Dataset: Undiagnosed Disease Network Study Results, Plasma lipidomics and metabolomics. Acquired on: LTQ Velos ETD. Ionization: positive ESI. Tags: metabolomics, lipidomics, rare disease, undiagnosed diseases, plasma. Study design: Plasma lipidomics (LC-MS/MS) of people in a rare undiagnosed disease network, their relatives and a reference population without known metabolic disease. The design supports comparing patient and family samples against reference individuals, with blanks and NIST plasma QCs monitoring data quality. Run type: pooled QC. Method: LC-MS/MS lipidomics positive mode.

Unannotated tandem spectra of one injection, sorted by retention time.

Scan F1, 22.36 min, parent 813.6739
-----
184.0485, 100.00
185.0681, 21.09
186.0513, 7.83
794.8118, 7.76
795.8332, 18.76
-----

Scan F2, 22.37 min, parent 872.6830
-----
184.0824, 12.14
687.6788, 4.96
689.7686, 8.27
690.5700, 6.20
812.7591, 14.22
813.6968, 85.16
814.7680, 100.00
833.8871, 9.83
836.8557, 4.50
837.9338, 5.51
841.0494, 4.47
842.2357, 24.63
843.0880, 18.29
854.9172, 12.63
855.7880, 23.95
-----

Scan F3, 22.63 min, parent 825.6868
-----
184.0758, 100.00
765.6564, 9.92
766.6400, 21.85
795.5470, 4.37
796.4130, 4.83
807.7322, 18.29
825.6802, 10.78
-----

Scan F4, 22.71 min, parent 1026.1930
-----
112.0381, 6.70
120.9670, 9.89
147.0659, 10.65
149.0453, 59.72
167.0574, 8.94
221.0846, 40.45
225.0425, 13.81
239.0952, 11.02
281.0491, 12.81
290.1423, 6.09
299.0620, 15.91
323.7654, 5.75
341.0187, 14.42
344.9751, 9.59
400.9850, 27.81
460.9530, 28.03
474.9994, 7.04
477.2745, 5.77
534.9759, 24.16
594.9372, 41.19
608.9817, 10.35
624.5197, 7.28
646.4806, 7.75
654.9071, 25.42
668.9491, 10.76
728.9235, 100.00
742.9747, 23.85
755.2103, 7.48
-----

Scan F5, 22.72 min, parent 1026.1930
-----
905.1702, 17.68
993.1701, 100.00
1009.1638, 30.52
-----

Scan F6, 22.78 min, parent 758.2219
-----
147.0659, 16.31
149.0451, 63.48
167.0556, 8.65
184.0737, 12.54
207.0326, 9.16
221.0848, 48.41
225.0433, 31.10
239.0953, 14.59
266.9995, 6.60
281.0515, 100.00
285.0100, 14.65
299.0622, 71.58
326.9664, 12.16
341.0185, 71.68
344.9771, 19.57
355.0707, 44.36
359.0290, 54.20
400.9853, 5.43
415.0373, 51.56
429.0893, 13.59
475.0037, 5.70
-----

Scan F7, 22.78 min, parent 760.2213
-----
147.0658, 23.58
149.0450, 99.51
184.0735, 57.81
221.0847, 60.74
222.0847, 14.43
225.0432, 38.16
239.0954, 20.74
281.0513, 100.00
282.0517, 38.38
283.0484, 48.10
285.0096, 14.95
299.0620, 71.19
300.0626, 31.08
301.0591, 36.21
341.0183, 56.69
342.0184, 30.27
343.0159, 48.27
344.9766, 14.15
355.0703, 36.30
356.0713, 18.60
357.0678, 29.74
359.0290, 41.41
360.0288, 25.05
361.0272, 34.13
415.0369, 35.38
416.0374, 27.47
417.0351, 52.34
431.0877, 18.08
-----

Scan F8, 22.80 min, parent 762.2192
-----
149.0450, 78.47
151.0419, 31.40
184.0735, 100.00
221.0849, 33.54
223.0810, 27.08
225.0432, 22.42
281.0515, 52.39
282.0518, 37.50
283.0487, 69.58
284.0492, 18.44
294.3156, 32.20
299.0623, 31.40
300.0616, 27.42
301.0589, 53.37
341.0171, 25.29
342.0174, 22.78
343.0163, 49.37
344.0158, 15.98
345.0149, 18.37
357.0686, 24.54
359.0332, 16.86
360.0298, 17.13
361.0269, 36.94
416.0368, 16.65
417.0351, 34.91
418.0356, 21.96
419.0351, 22.30
638.5850, 35.74
-----

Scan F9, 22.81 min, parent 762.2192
-----
184.0352, 15.56
281.0232, 47.34
282.0083, 40.14
283.0011, 75.68
284.0500, 23.17
285.1351, 15.33
299.0733, 12.43
300.0408, 7.31
301.0355, 16.10
343.0086, 15.48
356.2267, 6.49
357.1026, 12.03
358.1752, 7.24
359.1135, 8.59
417.0436, 5.94
419.0829, 6.57
429.1265, 13.42
430.0663, 14.15
431.0541, 53.71
432.0515, 17.18
433.2044, 28.10
503.1710, 9.07
504.2632, 27.00
505.1076, 92.72
506.1221, 60.30
507.0931, 100.00
638.6505, 35.03
745.1342, 14.53
-----

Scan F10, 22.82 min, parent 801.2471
-----
184.0083, 100.00
185.0483, 15.77
782.6793, 20.94
783.6385, 4.18
-----

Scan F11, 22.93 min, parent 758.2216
-----
147.0657, 16.56
149.0450, 61.72
167.0552, 6.60
184.0735, 33.74
207.0326, 9.37
221.0847, 42.24
225.0434, 24.85
239.0948, 14.70
266.9997, 5.79
281.0513, 100.00
285.0101, 15.78
299.0620, 72.02
326.9660, 11.22
341.0181, 66.89
344.9766, 17.86
355.0706, 37.65
359.0288, 53.71
400.9843, 5.80
415.0370, 47.53
429.0881, 10.47
475.0050, 4.68
-----

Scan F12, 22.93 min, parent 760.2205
-----
125.0003, 4.72
147.0659, 5.46
149.0449, 22.38
184.0734, 100.00
221.0848, 16.63
225.0432, 6.15
281.0507, 24.60
282.0506, 11.69
283.0486, 11.87
299.0617, 18.88
300.0606, 5.80
301.0593, 9.04
341.0188, 15.94
342.0170, 5.23
343.0163, 10.00
355.0715, 9.27
357.0665, 7.57
359.0292, 9.71
360.0305, 4.61
361.0244, 9.75
415.0365, 7.54
416.0363, 6.24
417.0365, 13.81
-----

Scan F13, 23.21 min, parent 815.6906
-----
184.0729, 100.00
185.0853, 28.49
186.0678, 10.09
797.7470, 31.20
-----

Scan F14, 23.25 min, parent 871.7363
-----
632.5703, 4.78
633.5759, 6.45
682.6552, 4.69
687.6652, 8.89
688.7379, 100.00
689.6678, 21.18
811.4143, 7.45
812.6990, 88.18
813.6470, 63.82
853.8120, 8.60
855.6376, 5.90
-----

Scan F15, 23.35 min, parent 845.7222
-----
184.0804, 43.06
185.1306, 10.20
460.4486, 17.42
461.4709, 13.77
530.2448, 15.35
531.2267, 12.17
543.0034, 18.05
605.9565, 13.77
607.4127, 36.66
630.8618, 44.85
631.7810, 11.54
632.7057, 9.19
635.4975, 11.73
662.6503, 28.14
677.6534, 16.70
683.8787, 17.87
715.4828, 13.85
753.9281, 11.35
757.1561, 11.52
785.4344, 9.57
786.5571, 25.04
807.0394, 10.41
807.8975, 12.93
815.9667, 71.09
816.8669, 50.34
827.6815, 77.62
836.5569, 100.00
837.3263, 37.99
-----

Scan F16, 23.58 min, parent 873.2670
-----
557.6432, 4.19
689.7347, 19.98
690.6740, 22.01
710.7867, 8.50
711.6696, 6.83
772.6412, 4.33
796.7319, 6.59
812.0668, 5.15
813.6235, 100.00
814.7469, 48.97
835.7067, 7.03
838.7134, 5.39
843.4661, 12.45
855.4299, 53.76
856.6013, 6.92
-----

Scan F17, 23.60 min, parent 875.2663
-----
184.1000, 45.07
185.0771, 4.57
243.1903, 5.01
314.1259, 4.50
400.1653, 5.85
470.2828, 5.11
517.5269, 4.57
547.5205, 4.04
550.5146, 13.27
564.5101, 10.54
578.3457, 5.58
586.8990, 4.25
639.5109, 5.23
692.7045, 12.43
703.5055, 6.04
712.7953, 4.31
739.5435, 5.47
795.5585, 6.82
815.6456, 100.00
816.7786, 52.78
826.1120, 10.75
833.5546, 4.89
836.4030, 19.63
839.1072, 9.08
839.9142, 6.95
842.6482, 4.72
845.4288, 12.71
857.3777, 34.86
-----

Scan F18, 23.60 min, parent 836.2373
-----
146.9819, 11.65
149.0450, 9.18
221.0845, 8.19
223.0809, 4.08
281.0512, 6.90
283.0486, 6.17
299.0640, 4.19
301.0588, 4.11
355.0705, 8.20
356.0715, 9.04
357.0680, 15.28
358.0680, 4.94
652.6010, 100.00
653.6050, 27.25
776.5939, 37.82
777.5955, 9.46
-----

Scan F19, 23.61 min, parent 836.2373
-----
355.0886, 11.54
356.0945, 10.46
357.0734, 20.06
358.0776, 8.40
359.0817, 6.40
505.1904, 4.22
776.6967, 100.00
777.6669, 52.83
-----

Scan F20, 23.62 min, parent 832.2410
-----
147.0658, 6.75
149.0451, 28.69
207.0329, 4.09
221.0847, 41.33
225.0434, 15.73
239.0952, 13.49
266.9991, 9.20
281.0515, 43.41
285.0099, 19.76
299.0621, 32.25
326.9659, 5.77
341.0183, 23.94
344.9772, 7.07
355.0705, 100.00
359.0289, 19.70
400.9852, 11.51
415.0370, 21.98
429.0891, 5.86
-----

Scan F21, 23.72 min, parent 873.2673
-----
521.4786, 4.11
579.4413, 4.69
599.6370, 5.88
601.5443, 9.24
602.6315, 4.10
625.5597, 4.01
642.5355, 4.09
683.1567, 5.63
685.5828, 5.88
689.5752, 6.47
690.6721, 11.36
711.7209, 9.08
743.0891, 8.28
753.6804, 4.32
796.8129, 5.26
798.1994, 4.69
811.7812, 4.23
812.8516, 27.01
813.7144, 100.00
814.7719, 64.38
827.0577, 4.08
837.9655, 4.32
843.1351, 13.41
844.0378, 18.65
854.8590, 24.26
855.7770, 42.00
856.8638, 18.68
864.1691, 7.99
-----

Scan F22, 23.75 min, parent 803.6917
-----
184.1213, 100.00
184.9961, 17.07
784.7481, 18.49
785.7350, 8.89
-----

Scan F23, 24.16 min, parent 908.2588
-----
147.0659, 18.87
149.0451, 68.36
207.0327, 16.04
221.0848, 94.68
222.0852, 23.77
223.0811, 18.23
225.0434, 52.15
239.0953, 29.42
266.9994, 15.84
281.0515, 58.94
282.0521, 20.28
283.0489, 19.63
285.0099, 34.42
299.0622, 42.14
341.0185, 80.57
342.0188, 34.16
343.0165, 41.87
355.0707, 100.00
356.0714, 47.61
357.0685, 55.42
359.0290, 59.91
360.0293, 28.37
361.0269, 32.35
400.9850, 16.15
415.0371, 16.05
429.0892, 25.85
430.0902, 16.37
431.0878, 23.67
-----

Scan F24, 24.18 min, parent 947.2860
-----
267.0828, 22.28
548.5842, 45.44
575.4194, 15.82
583.9354, 16.63
591.3003, 16.98
605.3391, 16.96
641.3500, 16.26
686.1409, 31.50
689.6295, 17.74
690.7250, 16.80
705.2794, 22.18
709.9019, 17.23
770.1842, 34.69
792.5272, 24.25
812.7004, 26.23
817.4084, 29.54
831.5142, 19.50
861.9679, 23.06
864.8797, 16.87
884.2645, 18.24
887.6370, 61.34
904.1042, 39.29
908.8255, 16.02
910.8621, 35.21
911.6819, 20.88
928.8953, 100.00
929.9391, 35.31
930.8615, 27.54
-----

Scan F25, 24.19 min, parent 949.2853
-----
313.3031, 7.55
431.3411, 12.46
574.5792, 7.72
583.3851, 10.12
615.5373, 19.76
620.4857, 10.23
635.3837, 8.61
641.6030, 9.67
659.4337, 15.08
690.0155, 9.90
691.8510, 8.81
705.5985, 8.69
707.3428, 14.73
709.6003, 13.45
744.6988, 9.37
746.7570, 16.22
858.9521, 7.72
863.8243, 75.49
864.7478, 100.00
875.7805, 22.58
883.0108, 10.10
888.5938, 25.89
889.6818, 22.48
890.7123, 48.99
911.3317, 10.79
931.0903, 11.10
931.9826, 21.19
933.5894, 11.67
-----

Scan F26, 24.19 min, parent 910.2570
-----
149.0449, 75.93
151.0413, 25.71
221.0843, 83.20
222.0854, 35.01
223.0811, 39.89
225.0429, 46.68
227.0395, 22.02
239.0955, 25.20
281.0509, 41.65
282.0515, 24.19
283.0485, 39.04
285.0099, 24.84
299.0612, 30.79
300.0635, 17.72
301.0584, 27.27
341.0174, 49.95
342.0185, 34.38
343.0154, 69.87
344.0159, 20.01
355.0701, 72.56
356.0706, 51.51
357.0678, 100.00
358.0678, 32.28
359.0302, 39.01
360.0293, 29.27
361.0274, 55.81
402.9823, 19.48
431.0880, 28.93
-----

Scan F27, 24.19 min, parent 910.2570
-----
266.8485, 4.64
268.9597, 6.20
280.9725, 7.77
282.0729, 5.35
283.1217, 7.64
341.0074, 12.30
342.0087, 12.89
343.0051, 17.59
344.0264, 7.14
345.1079, 5.53
355.0402, 34.89
356.0519, 30.96
357.0567, 52.64
358.0715, 16.67
359.0441, 18.04
361.0082, 5.22
429.1011, 42.31
430.1113, 51.95
431.0688, 100.00
432.0495, 57.42
433.0290, 40.04
505.1572, 5.24
506.1841, 4.50
893.0640, 23.13
-----

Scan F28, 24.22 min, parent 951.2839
-----
548.6719, 37.73
552.1806, 33.87
587.5387, 31.98
592.0627, 42.07
604.5839, 75.47
605.5948, 40.53
612.4083, 40.13
634.2104, 42.67
677.6449, 73.13
713.5154, 32.85
772.0318, 46.77
779.1044, 39.77
833.4759, 61.90
837.7799, 65.80
839.1138, 88.13
853.9519, 32.42
858.9437, 33.23
863.1927, 40.93
865.7792, 48.53
866.8973, 45.73
875.7274, 61.17
877.7921, 58.50
890.7307, 76.27
891.8865, 43.37
898.0708, 51.43
932.6533, 63.87
933.9117, 100.00
935.4354, 51.70
-----

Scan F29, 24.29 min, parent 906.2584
-----
124.9999, 4.14
147.0660, 5.62
149.0450, 23.00
184.0735, 100.00
185.0775, 10.47
207.0327, 5.07
221.0846, 36.96
225.0432, 18.40
239.0951, 12.07
266.9987, 5.91
281.0513, 28.37
285.0097, 15.34
299.0618, 19.57
341.0182, 45.36
344.9761, 4.73
355.0704, 56.59
359.0287, 33.54
400.9848, 10.40
415.0371, 10.86
429.0889, 18.21
-----

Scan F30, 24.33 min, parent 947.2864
-----
177.9862, 4.91
184.0735, 100.00
273.7404, 5.09
301.1925, 4.85
345.0618, 6.10
404.8633, 4.90
516.1177, 4.79
652.0641, 5.10
-----

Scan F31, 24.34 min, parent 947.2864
-----
708.6617, 5.56
815.7626, 100.00
816.7692, 14.84
837.9102, 7.38
887.9226, 6.16
911.7466, 5.04
929.0032, 9.89
929.9791, 5.64
-----

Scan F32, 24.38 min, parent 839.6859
-----
146.9821, 6.99
654.6173, 7.79
655.6201, 29.86
656.6239, 76.27
779.6131, 26.07
780.6156, 100.00
839.6910, 24.16
-----

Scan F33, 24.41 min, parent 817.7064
-----
184.0636, 100.00
185.0455, 25.95
186.0420, 9.19
799.7514, 28.25
-----

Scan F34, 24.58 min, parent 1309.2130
-----
1101.1030, 6.05
1115.1908, 4.93
1188.3372, 8.67
1189.2029, 44.65
1203.1860, 4.93
1276.6113, 28.52
1277.2679, 100.00
1292.7290, 23.80
1293.3571, 35.21
-----

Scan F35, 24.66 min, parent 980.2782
-----
147.0658, 21.46
149.0451, 75.20
167.0554, 8.05
207.0327, 16.20
209.0125, 4.57
221.0847, 90.48
225.0433, 55.91
239.0951, 32.15
266.9995, 17.74
281.0514, 100.00
285.0097, 34.33
295.1028, 5.62
299.0621, 78.12
324.9867, 4.77
326.9670, 9.73
341.0182, 95.95
344.9770, 18.47
355.0706, 94.92
359.0289, 73.58
400.9854, 17.69
415.0371, 47.63
418.9958, 4.72
429.0890, 23.68
475.0040, 8.69
-----

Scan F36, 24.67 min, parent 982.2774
-----
147.0660, 16.86
149.0449, 90.19
207.0322, 14.34
221.0845, 100.00
222.0846, 24.24
225.0431, 54.83
239.0956, 27.05
267.0004, 16.15
281.0512, 90.48
282.0520, 23.18
283.0483, 20.25
285.0097, 23.32
299.0618, 70.26
300.0622, 20.37
301.0586, 20.13
341.0184, 68.41
342.0180, 30.93
343.0162, 29.13
344.9771, 14.86
355.0702, 69.63
356.0706, 31.05
357.0687, 26.29
359.0291, 50.59
360.0297, 21.03
361.0258, 20.12
415.0360, 28.44
416.0351, 20.26
417.0338, 21.78
-----

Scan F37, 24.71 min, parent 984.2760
-----
269.0112, 9.58
281.0831, 54.05
282.0361, 34.38
283.0427, 43.41
299.0549, 16.33
300.1546, 10.12
301.1199, 9.36
341.0779, 18.01
342.0439, 10.25
343.0007, 25.00
355.1256, 37.82
356.1149, 28.49
357.0494, 43.70
358.1453, 17.68
359.0827, 10.75
417.1497, 9.45
429.0997, 53.56
430.1801, 57.08
431.1120, 100.00
432.0917, 39.99
433.0882, 28.83
503.1174, 28.34
504.1489, 36.13
505.1800, 89.50
506.1210, 50.49
507.1729, 44.60
966.4161, 9.33
967.3203, 32.01
-----

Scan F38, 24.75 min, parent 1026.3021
-----
352.9397, 27.75
355.0827, 20.09
503.1738, 18.86
523.4250, 15.47
529.5284, 18.86
553.3500, 17.89
568.3543, 23.30
677.6791, 14.93
774.8968, 19.11
784.8830, 16.22
810.3655, 15.73
852.7881, 21.17
865.9118, 24.05
900.1860, 15.29
906.2217, 20.42
941.7343, 29.62
963.8356, 21.78
964.7123, 18.03
966.5751, 100.00
967.8820, 42.43
982.8718, 14.53
988.5083, 31.04
989.8755, 27.99
995.0356, 20.40
997.7803, 19.19
1007.8885, 56.86
1008.9760, 62.86
1009.6846, 37.56
-----

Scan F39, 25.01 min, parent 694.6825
-----
309.2731, 28.37
311.3145, 36.49
385.4435, 5.79
618.5820, 8.95
620.4627, 4.74
633.6298, 5.17
634.6312, 10.27
635.4402, 5.35
636.6109, 27.13
658.8353, 7.25
659.6746, 4.77
663.8223, 4.32
676.6426, 100.00
677.5472, 28.94
686.0789, 9.37
-----

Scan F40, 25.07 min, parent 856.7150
-----
184.0041, 100.00
599.5291, 8.93
600.4948, 4.32
796.6815, 4.14
837.7581, 4.35
838.7429, 8.67
839.7463, 5.08
856.7214, 62.01
-----

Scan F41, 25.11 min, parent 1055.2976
-----
147.0657, 21.78
149.0449, 88.43
207.0321, 15.31
221.0845, 100.00
222.0852, 23.58
223.0795, 11.34
225.0432, 58.79
239.0952, 30.91
266.9994, 17.40
281.0515, 77.64
282.0517, 21.66
283.0486, 21.78
285.0095, 34.67
286.0089, 14.77
299.0618, 63.92
300.0614, 22.34
301.0598, 13.98
341.0181, 57.91
342.0191, 22.39
343.0170, 20.97
355.0703, 96.53
356.0716, 40.89
357.0681, 37.21
359.0292, 42.94
360.0288, 14.64
361.0279, 16.14
415.0388, 19.37
417.0358, 15.89
-----

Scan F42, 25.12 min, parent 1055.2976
-----
147.0657, 16.24
149.0449, 76.37
167.0557, 11.96
207.0330, 15.00
221.0845, 94.97
222.0847, 23.39
225.0426, 55.22
239.0950, 32.93
266.9996, 20.07
281.0510, 95.07
282.0516, 32.01
285.0100, 32.79
286.0084, 10.30
299.0617, 64.06
300.0634, 25.68
326.9654, 14.12
341.0179, 58.94
342.0179, 29.44
344.9758, 15.93
355.0703, 100.00
356.0701, 46.88
359.0284, 53.37
360.0285, 21.51
400.9854, 19.25
401.9848, 11.21
415.0370, 30.98
416.0378, 23.17
429.0895, 13.34
-----

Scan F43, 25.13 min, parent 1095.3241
-----
310.3022, 14.36
366.1931, 21.06
394.2615, 23.18
402.2097, 100.00
428.2963, 53.56
482.6949, 28.71
543.6418, 14.42
556.4481, 16.66
680.5369, 37.72
683.3862, 57.91
711.4295, 46.83
751.6450, 36.45
760.9005, 28.86
761.6849, 37.01
785.5731, 96.29
787.6827, 46.78
788.4619, 32.50
867.6329, 43.29
973.9402, 13.06
1009.1757, 15.49
1023.0363, 67.92
1033.4857, 25.98
1035.1414, 25.51
1036.2495, 74.76
1036.8984, 93.36
1078.0918, 79.83
1078.8868, 82.18
1079.6663, 20.28
-----

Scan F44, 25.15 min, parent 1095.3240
-----
405.4301, 47.40
673.5081, 61.54
681.6851, 34.45
729.7253, 100.00
754.6012, 59.07
757.7344, 52.43
771.9807, 32.01
772.7800, 35.01
785.6942, 56.09
786.8383, 31.07
787.7672, 33.79
791.5906, 30.37
813.5448, 76.19
830.1895, 33.22
853.6984, 32.52
893.5352, 45.14
906.1066, 41.72
925.4526, 30.05
945.8325, 46.00
967.2289, 53.45
1037.1207, 43.19
1049.8940, 53.53
1051.5289, 40.18
1075.2916, 36.90
1077.3499, 100.00
1078.2961, 31.98
1084.9630, 47.91
1093.7048, 57.11
-----

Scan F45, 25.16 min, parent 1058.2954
-----
267.0164, 24.17
269.0860, 13.29
281.0548, 41.99
282.0391, 26.42
283.0355, 42.82
284.1219, 9.28
299.0797, 9.25
341.0922, 14.09
342.1244, 9.81
343.0615, 16.49
355.0693, 88.72
356.0692, 76.22
357.0929, 100.00
358.1094, 24.57
359.1097, 26.54
429.0894, 36.91
430.1276, 37.26
431.0941, 53.96
432.1758, 20.70
433.1287, 16.87
503.1623, 30.81
504.0615, 33.54
505.2003, 49.15
506.0992, 28.61
507.0980, 13.98
579.1351, 13.87
1040.3108, 10.19
1041.3038, 39.16
-----

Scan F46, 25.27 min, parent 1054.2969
-----
147.0658, 14.45
149.0450, 57.42
167.0552, 5.28
184.0737, 11.20
207.0319, 11.27
221.0845, 72.17
225.0431, 44.75
239.0952, 24.45
266.9989, 14.89
281.0513, 79.79
285.0098, 35.38
299.0620, 56.40
324.9834, 4.02
326.9660, 12.74
341.0182, 54.88
344.9764, 16.37
355.0704, 100.00
359.0290, 38.45
400.9855, 15.52
415.0366, 28.49
429.0884, 11.05
-----

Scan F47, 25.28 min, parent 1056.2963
-----
267.0886, 8.12
269.0873, 6.63
280.9915, 36.13
282.0741, 12.59
283.1140, 14.49
298.9867, 8.90
341.0236, 15.58
342.1163, 6.30
343.0748, 8.31
355.1078, 100.00
356.0660, 44.38
357.0837, 39.99
369.1488, 4.26
415.1597, 5.11
429.0280, 49.49
430.0926, 22.83
431.1456, 17.60
503.1480, 37.60
504.1628, 30.49
505.0994, 35.01
577.3212, 5.82
578.1441, 6.07
579.2079, 5.33
800.5796, 4.44
996.2744, 7.10
1023.0850, 4.44
1038.1146, 16.75
1039.2550, 35.13
-----

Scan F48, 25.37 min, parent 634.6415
-----
264.3017, 31.98
265.2608, 38.45
266.2722, 16.25
283.2734, 4.12
603.7047, 4.64
604.6335, 12.42
615.8282, 35.01
616.6470, 100.00
634.6331, 10.96
-----

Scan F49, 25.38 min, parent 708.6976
-----
311.2793, 4.61
411.4183, 7.98
509.6877, 4.39
519.3582, 4.64
549.4891, 4.53
579.4752, 4.92
603.5745, 4.88
621.5637, 4.26
632.6583, 50.32
646.8995, 4.61
648.4341, 15.62
649.4656, 5.33
650.6641, 100.00
651.2947, 10.16
652.2283, 4.63
655.5742, 5.22
662.4761, 8.01
663.5397, 61.45
665.5134, 6.00
672.5988, 7.49
673.6021, 6.77
690.7057, 69.52
691.5504, 34.55
-----

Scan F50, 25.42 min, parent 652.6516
-----
280.3000, 7.04
284.2954, 7.21
297.2791, 9.92
298.3109, 17.09
311.2945, 10.65
316.3227, 5.44
354.3743, 6.56
616.6400, 4.86
634.6499, 100.00
-----

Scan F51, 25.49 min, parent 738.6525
-----
438.4429, 9.44
439.4534, 44.80
440.4097, 100.00
441.3951, 78.22
463.3788, 6.62
464.4017, 17.22
465.4030, 17.36
491.4847, 4.48
492.4169, 10.30
493.4424, 11.94
519.5185, 16.88
520.5175, 61.57
521.4692, 83.64
548.5098, 7.43
549.4799, 12.01
576.5459, 9.11
577.5438, 19.63
703.6545, 7.09
720.6582, 5.89
721.6624, 22.33
-----
